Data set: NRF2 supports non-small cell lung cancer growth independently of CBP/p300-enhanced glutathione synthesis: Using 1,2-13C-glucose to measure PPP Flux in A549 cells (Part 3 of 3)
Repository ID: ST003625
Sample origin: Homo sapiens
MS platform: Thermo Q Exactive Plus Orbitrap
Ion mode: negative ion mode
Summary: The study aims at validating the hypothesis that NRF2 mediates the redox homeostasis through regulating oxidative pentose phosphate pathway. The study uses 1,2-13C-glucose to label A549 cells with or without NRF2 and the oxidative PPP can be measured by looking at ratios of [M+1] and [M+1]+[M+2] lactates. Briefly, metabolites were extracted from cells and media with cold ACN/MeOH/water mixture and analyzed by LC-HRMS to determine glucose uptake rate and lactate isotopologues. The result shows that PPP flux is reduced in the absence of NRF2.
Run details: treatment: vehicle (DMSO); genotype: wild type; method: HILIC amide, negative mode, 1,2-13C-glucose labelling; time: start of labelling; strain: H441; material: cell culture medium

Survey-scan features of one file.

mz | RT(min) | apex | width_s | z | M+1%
364.549 | 4.52 | 1.9e5 | 2 | - | -
371.393 | 4.52 | 1.9e5 | 11 | - | -
180.006 | 4.52 | 1.1e5 | 3 | - | -
573.105 | 4.52 | 1.0e5 | 11 | 2 | 83
372.569 | 4.52 | 7.3e4 | 7 | - | -
376.741 | 4.52 | 7.2e4 | 5 | - | -
141.071 | 4.53 | 1.5e5 | 3 | - | -
407.082 | 4.53 | 1.4e5 | 3 | - | -
565.113 | 4.53 | 7.6e4 | 4 | - | -
117.927 | 4.53 | 8.9e5 | 8 | - | -
178.972 | 4.53 | 3.2e5 | 19 | - | -
362.399 | 4.53 | 2.0e5 | 5 | 3 | 54
169.992 | 4.53 | 8.3e4 | 22 | - | -
269.212 | 4.54 | 7.1e4 | 17 | - | -
364.046 | 4.54 | 3.9e5 | 8 | 2 | 36
248.986 | 4.54 | 1.3e5 | 2 | - | -
382.069 | 4.54 | 1.2e5 | 4 | - | -
611.125 | 4.54 | 7.1e4 | 5 | - | -
146.907 | 4.55 | 1.8e5 | 9 | - | -
140.962 | 4.55 | 1.6e5 | 3 | - | -
248.986 | 4.56 | 1.4e5 | 2 | - | -
125.899 | 4.56 | 2.8e5 | 3 | - | -
155.007 | 4.56 | 8.1e4 | 3 | - | -
372.068 | 4.57 | 1.9e5 | 2 | - | -
416.413 | 4.57 | 2.1e5 | 3 | 3 | 53
504.759 | 4.57 | 7.5e4 | 4 | - | -
125.042 | 4.58 | 6.4e5 | 12 | - | -
356.551 | 4.58 | 1.7e5 | 12 | 2 | 36
260.976 | 4.58 | 8.3e4 | 10 | - | -
255.196 | 4.58 | 8.3e4 | 25 | - | -
136.990 | 4.59 | 3.8e5 | 28 | - | -
125.899 | 4.59 | 2.7e5 | 3 | - | -
103.002 | 4.59 | 1.6e5 | 29 | - | -
217.011 | 4.59 | 1.5e5 | 6 | - | -
216.928 | 4.59 | 7.5e4 | 15 | - | -
130.991 | 4.59 | 1.9e5 | 20 | - | -
197.048 | 4.59 | 8.6e4 | 9 | - | -
99.019 | 4.59 | 8.4e4 | 7 | - | -
113.023 | 4.60 | 8.6e4 | 15 | - | -
209.040 | 4.60 | 9.5e4 | 5 | - | -
240.870 | 4.60 | 9.4e4 | 12 | - | -
143.020 | 4.60 | 1.5e5 | 3 | - | -
141.010 | 4.60 | 1.2e5 | 8 | - | -
249.100 | 4.60 | 1.1e5 | 7 | - | -
134.864 | 4.60 | 8.7e4 | 4 | - | -
544.102 | 4.60 | 7.6e4 | 8 | - | -
312.023 | 4.60 | 7.5e4 | 16 | - | -
78.958 | 4.61 | 5.7e5 | 41 | - | -
115.920 | 4.61 | 1.3e5 | 35 | - | -
199.043 | 4.61 | 8.8e4 | 9 | - | -
424.582 | 4.61 | 7.1e4 | 2 | - | -
144.066 | 4.62 | 7.0e4 | 9 | - | -
228.370 | 4.62 | 3.1e5 | 9 | - | -
243.702 | 4.62 | 2.6e5 | 5 | - | -
358.944 | 4.62 | 7.8e4 | 12 | - | -
120.021 | 4.63 | 1.4e6 | 2 | - | -
250.695 | 4.63 | 2.9e5 | 4 | 3 | 37
184.380 | 4.63 | 1.4e5 | 2 | - | -
269.026 | 4.63 | 1.3e5 | 7 | - | -
244.692 | 4.63 | 9.8e4 | 5 | - | -
376.045 | 4.63 | 7.8e5 | 8 | 2 | 46
248.985 | 4.63 | 1.3e5 | 7 | - | -
213.707 | 4.63 | 1.1e5 | 5 | - | -
222.366 | 4.63 | 9.5e4 | 3 | - | -
731.115 | 4.63 | 9.2e4 | 3 | - | -
384.730 | 4.63 | 7.1e4 | 8 | - | -
125.899 | 4.64 | 2.5e5 | 3 | - | -
321.064 | 4.64 | 1.3e5 | 6 | - | -
343.561 | 4.64 | 9.0e4 | 10 | - | -
384.061 | 4.64 | 2.4e5 | 8 | - | -
269.360 | 4.64 | 7.4e4 | 6 | - | -
368.058 | 4.64 | 7.0e4 | 7 | - | -
237.030 | 4.64 | 4.8e5 | 7 | - | -
565.605 | 4.64 | 3.0e5 | 6 | 2 | 65
377.403 | 4.64 | 2.4e5 | 5 | - | -
250.361 | 4.65 | 4.9e5 | 8 | - | -
127.896 | 4.65 | 1.6e5 | 93 | - | -
228.705 | 4.65 | 1.2e5 | 7 | - | -
276.941 | 4.65 | 1.2e5 | 32 | - | -
387.037 | 4.65 | 1.0e5 | 5 | - | -
244.036 | 4.65 | 7.4e4 | 6 | - | -
116.933 | 4.65 | 4.8e5 | 14 | - | -
311.020 | 4.65 | 3.5e5 | 26 | - | -
384.396 | 4.65 | 1.5e5 | 5 | - | -
376.734 | 4.66 | 7.2e5 | 10 | 3 | 69
237.364 | 4.66 | 2.2e5 | 4 | - | -
277.074 | 4.66 | 1.1e5 | 6 | - | -
248.846 | 4.66 | 1.0e5 | 4 | - | -
295.018 | 4.66 | 9.8e4 | 7 | 3 | 86
347.044 | 4.66 | 8.8e4 | 6 | - | -
121.040 | 4.66 | 8.4e4 | 3 | - | -
343.059 | 4.67 | 2.5e5 | 7 | - | -
194.946 | 4.67 | 7.6e4 | 3 | - | -
377.737 | 4.67 | 8.1e4 | 6 | - | -
125.899 | 4.68 | 2.8e5 | 3 | - | -
566.608 | 4.69 | 8.9e4 | 7 | - | -
505.088 | 4.69 | 8.6e4 | 5 | - | -
125.042 | 4.69 | 5.1e5 | 33 | - | -
253.217 | 4.69 | 7.2e4 | 16 | - | -
195.905 | 4.70 | 9.5e5 | 62 | - | -
407.416 | 4.70 | 1.0e5 | 15 | - | -
217.106 | 4.70 | 7.5e4 | 7 | - | -
354.086 | 4.70 | 1.2e5 | 11 | - | -
141.070 | 4.70 | 1.1e5 | 6 | - | -
249.100 | 4.70 | 1.1e5 | 7 | - | -
373.062 | 4.70 | 1.0e5 | 6 | - | -
281.249 | 4.70 | 8.6e4 | 37 | - | -
116.968 | 4.70 | 7.7e4 | 6 | - | -
154.996 | 4.70 | 7.1e4 | 6 | - | -
117.927 | 4.71 | 1.0e6 | 12 | - | -
174.946 | 4.71 | 4.7e5 | 70 | - | -
254.959 | 4.71 | 2.3e5 | 50 | - | -
244.357 | 4.71 | 1.8e5 | 4 | - | -
248.963 | 4.71 | 1.1e5 | 4 | - | -
155.007 | 4.71 | 9.3e4 | 8 | - | -
219.007 | 4.71 | 1.8e5 | 22 | - | -
94.979 | 4.71 | 9.7e5 | 102 | - | -
351.860 | 4.71 | 7.6e4 | 24 | - | -
372.560 | 4.72 | 2.3e5 | 6 | - | -
248.987 | 4.73 | 1.3e5 | 8 | - | -
376.390 | 4.73 | 1.1e5 | 4 | - | -
155.006 | 4.74 | 8.2e4 | 19 | - | -
155.063 | 4.74 | 7.8e4 | 6 | - | -
125.899 | 4.74 | 3.2e5 | 3 | - | -
196.903 | 4.74 | 2.5e5 | 58 | - | -
256.236 | 4.75 | 1.5e5 | 31 | - | -
222.366 | 4.76 | 7.4e4 | 2 | - | -
197.048 | 4.76 | 8.0e4 | 11 | - | -
382.400 | 4.77 | 9.2e4 | 2 | 3 | 65
166.022 | 4.78 | 2.1e5 | 79 | - | -
365.064 | 4.78 | 1.9e5 | 1 | 2 | 27
248.847 | 4.78 | 9.5e4 | 7 | - | -
121.028 | 4.78 | 6.3e5 | 54 | - | -
192.911 | 4.78 | 3.5e5 | 59 | - | -
141.021 | 4.78 | 9.7e4 | 3 | - | -
216.899 | 4.78 | 7.0e4 | 10 | - | -
350.860 | 4.79 | 2.2e5 | 40 | - | -
228.704 | 4.79 | 9.7e4 | 3 | - | -
510.763 | 4.79 | 1.2e5 | 2 | - | -
99.924 | 4.79 | 1.2e5 | 55 | - | -
416.747 | 4.79 | 7.3e4 | 1 | - | -
155.064 | 4.79 | 7.0e4 | 4 | - | -
125.899 | 4.80 | 3.3e5 | 3 | - | -
391.717 | 4.80 | 1.2e5 | 9 | - | -
130.930 | 4.80 | 8.6e4 | 18 | - | -
136.891 | 4.80 | 7.4e4 | 26 | - | -
141.070 | 4.81 | 8.0e4 | 3 | - | -
270.889 | 4.81 | 7.5e4 | 34 | - | -
272.883 | 4.81 | 1.1e6 | 60 | - | -
384.389 | 4.81 | 4.0e5 | 14 | - | -
282.545 | 4.81 | 3.2e5 | 7 | - | -
118.926 | 4.81 | 3.0e5 | 77 | - | -
217.011 | 4.81 | 1.8e5 | 14 | - | -
176.843 | 4.81 | 7.4e4 | 33 | - | -
312.023 | 4.81 | 7.1e4 | 4 | - | -
566.598 | 4.82 | 2.2e5 | 12 | - | -
248.986 | 4.82 | 1.3e5 | 3 | - | -
378.399 | 4.82 | 1.2e5 | 1 | - | -
283.538 | 4.82 | 8.5e4 | 3 | - | -
288.291 | 4.82 | 2.0e5 | 6 | - | -
382.820 | 4.82 | 1.1e5 | 5 | - | -
383.071 | 4.82 | 1.1e5 | 6 | - | -
377.731 | 4.83 | 4.8e5 | 17 | - | -
382.066 | 4.83 | 1.4e5 | 8 | - | -
288.542 | 4.83 | 9.0e4 | 4 | - | -
198.983 | 4.83 | 9.8e4 | 29 | - | -
388.316 | 4.83 | 8.0e4 | 3 | - | -
271.547 | 4.83 | 7.5e4 | 7 | - | -
115.039 | 4.84 | 5.4e5 | 104 | - | -
283.046 | 4.84 | 1.2e5 | 5 | - | -
362.733 | 4.84 | 1.1e5 | 6 | - | -
133.013 | 4.84 | 2.3e5 | 64 | - | -
248.963 | 4.84 | 1.0e5 | 6 | - | -
137.026 | 4.84 | 7.6e4 | 8 | - | -
173.003 | 4.84 | 1.7e5 | 70 | - | -
282.795 | 4.85 | 2.4e5 | 2 | - | -
567.100 | 4.85 | 9.2e4 | 13 | - | -
339.327 | 4.86 | 8.3e4 | 2 | - | -
116.968 | 4.86 | 7.8e4 | 12 | - | -
384.724 | 4.86 | 3.5e5 | 9 | - | -
347.735 | 4.86 | 7.1e4 | 3 | - | -
125.899 | 4.87 | 3.1e5 | 4 | - | -
355.557 | 4.87 | 7.6e4 | 2 | - | -
511.430 | 4.87 | 7.3e4 | 3 | - | -
117.927 | 4.87 | 1.1e6 | 13 | - | -
142.016 | 4.88 | 4.3e5 | 7 | - | -
134.894 | 4.88 | 2.0e5 | 72 | - | -
577.088 | 4.88 | 8.9e4 | 3 | - | -
370.869 | 4.88 | 7.6e4 | 15 | - | -
377.396 | 4.89 | 1.1e6 | 15 | - | -
391.908 | 4.89 | 2.1e5 | 64 | - | -
197.154 | 4.89 | 8.3e4 | 2 | - | -
566.096 | 4.90 | 3.0e5 | 13 | - | -
385.058 | 4.91 | 1.3e5 | 8 | - | -
249.100 | 4.91 | 9.6e4 | 9 | - | -
236.953 | 4.92 | 8.6e5 | 81 | - | -
210.931 | 4.92 | 4.2e5 | 67 | - | -
288.040 | 4.92 | 2.1e5 | 12 | - | -
283.538 | 4.92 | 9.3e4 | 3 | - | -
124.990 | 4.92 | 8.7e4 | 19 | - | -
141.010 | 4.92 | 7.5e4 | 7 | - | -
122.024 | 4.92 | 7.1e4 | 16 | - | -
125.899 | 4.92 | 3.2e5 | 6 | - | -
132.922 | 4.92 | 2.5e5 | 33 | - | -
143.915 | 4.92 | 8.8e4 | 13 | - | -
121.039 | 4.92 | 7.8e4 | 10 | - | -
248.986 | 4.94 | 1.2e5 | 6 | - | -
218.999 | 4.95 | 9.4e4 | 38 | - | -
209.934 | 4.95 | 1.4e5 | 53 | - | -
155.063 | 4.95 | 8.3e4 | 9 | - | -
141.070 | 4.95 | 8.2e4 | 9 | - | -
94.979 | 4.96 | 1.0e6 | 15 | - | -
274.881 | 4.96 | 1.1e5 | 43 | - | -
248.963 | 4.97 | 9.6e4 | 6 | - | -
379.065 | 4.97 | 9.5e4 | 10 | - | -
248.847 | 4.97 | 9.1e4 | 8 | - | -
154.938 | 4.97 | 7.8e4 | 6 | - | -
382.066 | 4.97 | 7.7e4 | 5 | - | -
130.930 | 4.98 | 8.7e4 | 7 | - | -
137.026 | 4.98 | 8.0e4 | 16 | - | -
117.927 | 4.98 | 1.1e6 | 3 | - | -
142.016 | 4.99 | 3.3e5 | 15 | - | -
116.923 | 5.00 | 7.4e4 | 4 | - | -
407.081 | 5.00 | 8.1e4 | 7 | - | -
141.010 | 5.00 | 7.5e4 | 2 | - | -
114.933 | 5.00 | 5.0e5 | 82 | - | -
125.899 | 5.01 | 3.3e5 | 4 | - | -
128.034 | 5.01 | 1.0e5 | 45 | - | -
125.899 | 5.03 | 3.1e5 | 3 | - | -
117.927 | 5.03 | 1.0e6 | 4 | - | -
388.813 | 5.03 | 1.3e5 | 7 | - | -
196.909 | 5.03 | 9.0e4 | 34 | - | -
222.968 | 5.03 | 8.8e4 | 14 | - | -
155.064 | 5.03 | 8.2e4 | 3 | - | -
116.969 | 5.03 | 8.1e4 | 5 | - | -
217.107 | 5.03 | 7.8e4 | 8 | - | -
141.070 | 5.03 | 7.5e4 | 8 | - | -
116.933 | 5.03 | 5.1e5 | 15 | - | -
314.930 | 5.03 | 3.0e5 | 77 | 1 | 17
286.912 | 5.03 | 2.7e5 | 59 | - | -
273.883 | 5.03 | 2.6e5 | 55 | - | -
292.891 | 5.03 | 1.5e5 | 59 | - | -
288.909 | 5.03 | 1.5e5 | 13 | - | -
325.184 | 5.03 | 1.4e5 | 39 | - | -
382.820 | 5.03 | 9.1e4 | 3 | - | -
284.920 | 5.03 | 8.5e4 | 7 | - | -
141.010 | 5.04 | 7.7e4 | 11 | - | -
154.995 | 5.04 | 7.2e4 | 5 | - | -
376.734 | 5.05 | 2.1e5 | 4 | - | -
295.264 | 5.05 | 7.7e4 | 2 | - | -
388.562 | 5.05 | 1.6e5 | 1 | - | -
343.059 | 5.06 | 7.2e4 | 7 | - | -
217.011 | 5.06 | 1.4e5 | 4 | - | -
248.986 | 5.06 | 1.1e5 | 6 | - | -
511.760 | 5.06 | 1.0e5 | 4 | - | -
505.087 | 5.06 | 7.2e4 | 1 | - | -
134.864 | 5.07 | 7.1e4 | 18 | - | -
125.899 | 5.08 | 2.7e5 | 3 | - | -
387.026 | 5.08 | 7.9e4 | 4 | - | -
76.969 | 5.08 | 1.2e5 | 36 | - | -
116.968 | 5.08 | 7.1e4 | 6 | - | -
117.927 | 5.08 | 9.4e5 | 4 | - | -
249.101 | 5.08 | 9.6e4 | 7 | - | -
362.733 | 5.08 | 8.2e4 | 5 | - | -
392.908 | 5.08 | 7.7e4 | 23 | - | -
95.951 | 5.09 | 4.7e5 | 76 | - | -
155.063 | 5.09 | 8.1e4 | 5 | - | -
383.317 | 5.11 | 2.8e5 | 15 | - | -
110.035 | 5.11 | 8.9e4 | 2 | - | -
248.963 | 5.11 | 7.7e4 | 3 | - | -
140.962 | 5.11 | 7.2e4 | 11 | - | -
125.899 | 5.13 | 2.6e5 | 4 | - | -
116.933 | 5.13 | 4.7e5 | 5 | - | -
256.961 | 5.14 | 2.2e5 | 66 | - | -
388.562 | 5.14 | 1.3e5 | 5 | - | -
143.034 | 5.15 | 7.3e4 | 34 | - | -
116.933 | 5.16 | 4.8e5 | 2 | - | -
115.002 | 5.16 | 2.4e5 | 113 | - | -
125.899 | 5.16 | 2.4e5 | 1 | - | -
155.064 | 5.16 | 8.0e4 | 3 | - | -
62.003 | 5.16 | 2.7e5 | 3 | - | -
383.066 | 5.16 | 2.6e5 | 20 | - | -
250.981 | 5.16 | 2.3e5 | 48 | - | -
248.986 | 5.16 | 1.1e5 | 7 | - | -
249.102 | 5.16 | 8.1e4 | 3 | - | -
208.934 | 5.17 | 1.1e6 | 70 | - | -
355.978 | 5.17 | 2.8e5 | 56 | 1 | 16
161.913 | 5.17 | 8.8e4 | 5 | - | -
210.900 | 5.17 | 8.1e4 | 39 | - | -
217.011 | 5.17 | 1.5e5 | 3 | - | -
371.393 | 5.17 | 7.1e4 | 3 | - | -
61.971 | 5.18 | 2.7e5 | 2 | - | -
125.899 | 5.18 | 2.6e5 | 2 | - | -
511.425 | 5.18 | 2.2e5 | 12 | - | -
116.886 | 5.18 | 7.2e4 | 10 | - | -
117.927 | 5.19 | 1.1e6 | 3 | - | -
566.599 | 5.19 | 1.0e5 | 3 | 2 | 51
248.847 | 5.19 | 8.3e4 | 8 | - | -
248.963 | 5.20 | 8.1e4 | 3 | - | -
169.873 | 5.20 | 7.2e4 | 16 | - | -
211.931 | 5.20 | 7.1e4 | 12 | - | -
116.933 | 5.20 | 4.7e5 | 7 | - | -
137.939 | 5.20 | 2.4e5 | 57 | - | -
123.901 | 5.21 | 8.2e5 | 9 | - | -
112.954 | 5.21 | 4.3e5 | 65 | - | -
154.995 | 5.21 | 8.8e4 | 1 | - | -
116.968 | 5.21 | 7.5e4 | 4 | - | -
125.899 | 5.21 | 3.3e5 | 3 | - | -
155.063 | 5.21 | 8.3e4 | 5 | - | -
136.891 | 5.21 | 7.4e4 | 13 | - | -
141.070 | 5.21 | 7.2e4 | 5 | - | -
130.956 | 5.22 | 1.2e5 | 23 | - | -
511.091 | 5.23 | 2.1e5 | 11 | - | -
217.011 | 5.23 | 1.4e5 | 6 | - | -
132.867 | 5.23 | 1.3e5 | 72 | - | -
61.020 | 5.23 | 1.3e5 | 2 | - | -
234.921 | 5.23 | 7.8e4 | 20 | - | -
125.899 | 5.25 | 2.8e5 | 2 | - | -
334.938 | 5.25 | 8.6e4 | 10 | - | -
311.169 | 5.25 | 1.6e5 | 80 | - | -
383.568 | 5.25 | 1.5e5 | 9 | - | -
220.971 | 5.26 | 1.6e5 | 54 | - | -
146.965 | 5.26 | 6.6e5 | 4 | - | -
248.987 | 5.26 | 9.5e4 | 3 | - | -
248.846 | 5.26 | 8.6e4 | 5 | - | -
117.927 | 5.26 | 9.6e5 | 2 | - | -
120.021 | 5.26 | 2.8e5 | 3 | - | -
116.933 | 5.29 | 4.8e5 | 1 | - | -
125.899 | 5.29 | 2.7e5 | 2 | - | -
248.963 | 5.29 | 8.7e4 | 2 | - | -
383.818 | 5.29 | 7.8e4 | 2 | - | -
337.906 | 5.30 | 3.6e5 | 90 | - | -
155.064 | 5.30 | 8.3e4 | 3 | - | -
313.931 | 5.31 | 1.2e6 | 75 | - | -
303.013 | 5.31 | 1.5e5 | 38 | - | -
146.965 | 5.31 | 6.8e5 | 35 | - | -
297.153 | 5.31 | 7.7e4 | 5 | - | -
140.962 | 5.31 | 7.2e4 | 12 | - | -
310.902 | 5.31 | 2.2e5 | 49 | - | -
120.021 | 5.31 | 2.0e5 | 3 | - | -
135.944 | 5.32 | 5.5e5 | 51 | - | -
121.028 | 5.32 | 5.2e5 | 4 | - | -
200.023 | 5.32 | 1.2e5 | 16 | - | -
154.940 | 5.32 | 7.8e4 | 3 | - | -
278.000 | 5.32 | 9.5e5 | 81 | - | -
117.927 | 5.32 | 9.1e5 | 10 | - | -
248.987 | 5.32 | 9.4e4 | 9 | - | -
155.063 | 5.32 | 8.5e4 | 4 | - | -
248.963 | 5.32 | 7.6e4 | 6 | - | -
389.063 | 5.33 | 1.0e5 | 4 | - | -
249.100 | 5.33 | 7.8e4 | 8 | - | -
125.899 | 5.34 | 3.0e5 | 3 | - | -
123.901 | 5.34 | 7.9e5 | 13 | - | -
295.920 | 5.34 | 1.2e5 | 56 | - | -
91.029 | 5.35 | 3.3e5 | 56 | - | -
116.933 | 5.37 | 4.1e5 | 2 | - | -
125.899 | 5.37 | 2.6e5 | 2 | - | -
217.011 | 5.39 | 1.2e5 | 7 | - | -
252.978 | 5.39 | 9.0e4 | 7 | - | -
125.899 | 5.40 | 3.0e5 | 4 | - | -
120.021 | 5.40 | 1.8e5 | 2 | - | -
116.933 | 5.40 | 4.6e5 | 2 | - | -
378.065 | 5.40 | 7.1e4 | 3 | - | -
125.042 | 5.41 | 3.0e5 | 55 | - | -
288.040 | 5.41 | 9.3e4 | 1 | - | -
248.846 | 5.41 | 7.1e4 | 8 | - | -
237.950 | 5.42 | 2.0e5 | 73 | - | -
116.933 | 5.42 | 4.3e5 | 2 | - | -
120.021 | 5.42 | 1.5e5 | 3 | - | -
327.086 | 5.42 | 1.3e5 | 41 | - | -
154.938 | 5.42 | 9.1e4 | 7 | - | -
279.997 | 5.42 | 8.0e4 | 39 | - | -
135.944 | 5.44 | 5.1e5 | 15 | - | -
248.960 | 5.45 | 8.2e4 | 4 | - | -
105.988 | 5.45 | 7.8e4 | 2 | - | -
116.933 | 5.45 | 4.6e5 | 2 | - | -
248.986 | 5.45 | 9.6e4 | 6 | - | -
185.081 | 5.45 | 7.1e4 | 9 | - | -
125.899 | 5.46 | 2.6e5 | 3 | - | -
155.063 | 5.46 | 9.2e4 | 7 | - | -
282.545 | 5.46 | 1.3e5 | 3 | - | -
279.000 | 5.46 | 1.2e5 | 5 | - | -
62.984 | 5.46 | 1.1e5 | 62 | - | -
117.000 | 5.49 | 7.4e4 | 5 | - | -
288.291 | 5.50 | 7.4e4 | 5 | - | -
325.967 | 5.51 | 1.0e5 | 28 | - | -
116.933 | 5.51 | 4.8e5 | 4 | - | -
125.899 | 5.51 | 2.7e5 | 2 | - | -
248.987 | 5.51 | 1.1e5 | 27 | - | -
237.030 | 5.51 | 7.8e4 | 3 | - | -
65.013 | 5.54 | 1.2e6 | 18 | 1 | 4
136.990 | 5.54 | 4.6e5 | 94 | - | -
125.899 | 5.54 | 2.9e5 | 2 | - | -
248.960 | 5.54 | 8.6e4 | 5 | - | -
383.066 | 5.55 | 2.0e5 | 3 | - | -
298.060 | 5.55 | 7.2e4 | 5 | - | -
307.957 | 5.55 | 7.0e4 | 23 | - | -
224.877 | 5.56 | 1.2e5 | 56 | - | -
155.063 | 5.56 | 8.9e4 | 3 | - | -
117.927 | 5.57 | 8.8e5 | 6 | - | -
